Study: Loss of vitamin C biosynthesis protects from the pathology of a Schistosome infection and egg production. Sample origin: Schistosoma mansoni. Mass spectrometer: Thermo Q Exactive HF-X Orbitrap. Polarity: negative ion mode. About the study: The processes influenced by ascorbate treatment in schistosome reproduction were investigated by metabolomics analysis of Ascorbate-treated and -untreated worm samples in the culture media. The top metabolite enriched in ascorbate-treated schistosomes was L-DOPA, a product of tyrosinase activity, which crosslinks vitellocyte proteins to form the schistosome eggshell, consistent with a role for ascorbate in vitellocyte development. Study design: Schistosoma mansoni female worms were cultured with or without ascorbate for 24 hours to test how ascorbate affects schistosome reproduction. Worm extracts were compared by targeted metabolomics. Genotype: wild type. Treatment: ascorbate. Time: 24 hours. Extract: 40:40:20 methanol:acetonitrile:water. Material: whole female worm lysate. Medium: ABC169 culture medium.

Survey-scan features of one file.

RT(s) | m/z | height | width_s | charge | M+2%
338 | 203.037 | 2.9e6 | 6 | - | -
338 | 275.018 | 2.8e6 | 5 | - | -
338 | 237.099 | 2.6e6 | 14 | - | -
338 | 319.095 | 1.9e6 | 7 | - | -
338 | 238.091 | 1.9e6 | 15 | - | -
338 | 268.997 | 1.6e6 | 8 | - | -
338 | 123.902 | 1.5e6 | 8 | - | -
338 | 293.078 | 1.2e6 | 6 | - | -
338 | 311.056 | 1.1e6 | 7 | - | -
338 | 313.071 | 1.1e6 | 8 | - | -
338 | 295.057 | 1.0e6 | 7 | - | -
338 | 286.062 | 9.5e5 | 6 | - | -
338 | 325.071 | 7.9e5 | 6 | - | -
338 | 237.111 | 6.7e5 | 9 | - | -
338 | 239.098 | 6.6e5 | 8 | - | -
338 | 237.078 | 6.3e5 | 7 | - | -
338 | 316.071 | 5.6e5 | 8 | - | -
338 | 127.001 | 4.7e5 | 7 | - | -
338 | 335.069 | 4.7e5 | 12 | - | -
338 | 110.025 | 2.8e5 | 9 | - | -
338 | 114.020 | 2.0e5 | 9 | - | -
338 | 122.025 | 1.6e5 | 10 | - | -
339 | 155.002 | 1.5e6 | 20 | - | -
339 | 75.009 | 1.0e6 | 11 | - | -
339 | 225.410 | 6.2e5 | 6 | - | -
339 | 124.040 | 4.6e5 | 15 | - | -
339 | 229.083 | 4.6e5 | 7 | - | -
339 | 112.986 | 2.2e5 | 7 | - | -
340 | 74.025 | 3.6e5 | 11 | - | -
340 | 131.035 | 2.7e5 | 18 | - | -
340 | 117.056 | 2.1e5 | 15 | - | -
340 | 87.010 | 1.9e5 | 15 | - | -
340 | 85.029 | 1.8e5 | 10 | - | -
341 | 170.833 | 1.0e6 | 8 | - | -
341 | 168.836 | 7.8e5 | 8 | - | -
341 | 136.863 | 2.3e5 | 7 | - | -
341 | 259.074 | 2.1e5 | 8 | - | -
341 | 238.026 | 2.0e5 | 11 | - | -
341 | 326.111 | 1.7e5 | 10 | - | -
342 | 238.089 | 1.6e6 | 11 | - | -
346 | 148.015 | 2.9e6 | 6 | - | -
346 | 226.997 | 2.6e6 | 5 | - | -
346 | 179.056 | 2.5e6 | 5 | - | -
346 | 135.030 | 2.2e6 | 5 | - | -
346 | 215.068 | 2.1e6 | 6 | - | -
346 | 165.019 | 1.9e6 | 6 | - | -
346 | 295.050 | 1.8e6 | 5 | - | -
346 | 513.146 | 1.8e6 | 5 | - | -
346 | 146.046 | 1.4e6 | 7 | - | -
346 | 235.014 | 1.4e6 | 5 | - | -
346 | 129.019 | 1.4e6 | 5 | - | -
346 | 239.095 | 1.3e6 | 5 | - | -
346 | 137.987 | 1.2e6 | 7 | - | -
346 | 240.091 | 1.2e6 | 8 | - | -
346 | 144.030 | 9.4e5 | 3 | - | -
346 | 208.986 | 9.0e5 | 6 | - | -
346 | 185.057 | 8.8e5 | 3 | - | -
346 | 259.130 | 8.7e5 | 5 | - | -
346 | 99.009 | 8.6e5 | 7 | - | -
346 | 160.842 | 7.9e5 | 7 | - | -
346 | 311.024 | 7.8e5 | 3 | - | -
346 | 197.040 | 7.7e5 | 14 | - | -
346 | 132.868 | 7.5e5 | 6 | - | -
346 | 134.036 | 7.4e5 | 6 | - | -
346 | 174.017 | 6.6e5 | 9 | - | -
346 | 126.020 | 6.0e5 | 7 | - | -
346 | 228.993 | 5.9e5 | 8 | - | -
346 | 171.066 | 5.8e5 | 9 | - | -
346 | 217.083 | 5.7e5 | 3 | - | -
346 | 151.026 | 5.4e5 | 12 | - | -
346 | 170.997 | 4.4e5 | 7 | - | -
346 | 179.029 | 3.9e5 | 3 | - | -
346 | 242.078 | 3.9e5 | 3 | - | -
346 | 453.167 | 3.2e5 | 3 | - | -
346 | 175.072 | 3.2e5 | 8 | - | -
346 | 499.168 | 2.8e5 | 10 | - | -
346 | 256.094 | 2.8e5 | 22 | - | -
346 | 98.025 | 2.6e5 | 5 | - | -
346 | 376.119 | 2.2e5 | 6 | - | -
347 | 384.972 | 1.5e6 | 8 | - | -
347 | 168.989 | 1.3e6 | 3 | - | -
347 | 448.180 | 4.5e5 | 10 | - | -
347 | 269.212 | 2.7e5 | 13 | - | -
347 | 269.249 | 1.6e5 | 11 | - | -
347 | 77.818 | 1.3e5 | 8 | - | -
351 | 497.172 | 1.6e6 | 5 | - | -
351 | 203.083 | 1.5e6 | 7 | - | -
351 | 297.047 | 1.1e6 | 16 | - | -
351 | 96.977 | 8.1e5 | 7 | - | -
351 | 202.083 | 5.1e5 | 10 | - | -
351 | 113.036 | 1.4e5 | 13 | - | -
352 | 134.036 | 2.6e6 | 13 | - | -
352 | 80.917 | 2.4e6 | 5 | - | -
352 | 179.029 | 2.3e6 | 13 | - | -
352 | 150.889 | 2.3e6 | 7 | - | -
352 | 78.919 | 2.2e6 | 5 | - | -
352 | 105.019 | 1.7e6 | 8 | - | -
352 | 132.868 | 1.7e6 | 14 | - | -
352 | 117.001 | 1.6e6 | 11 | - | -
352 | 123.902 | 1.0e6 | 8 | - | -
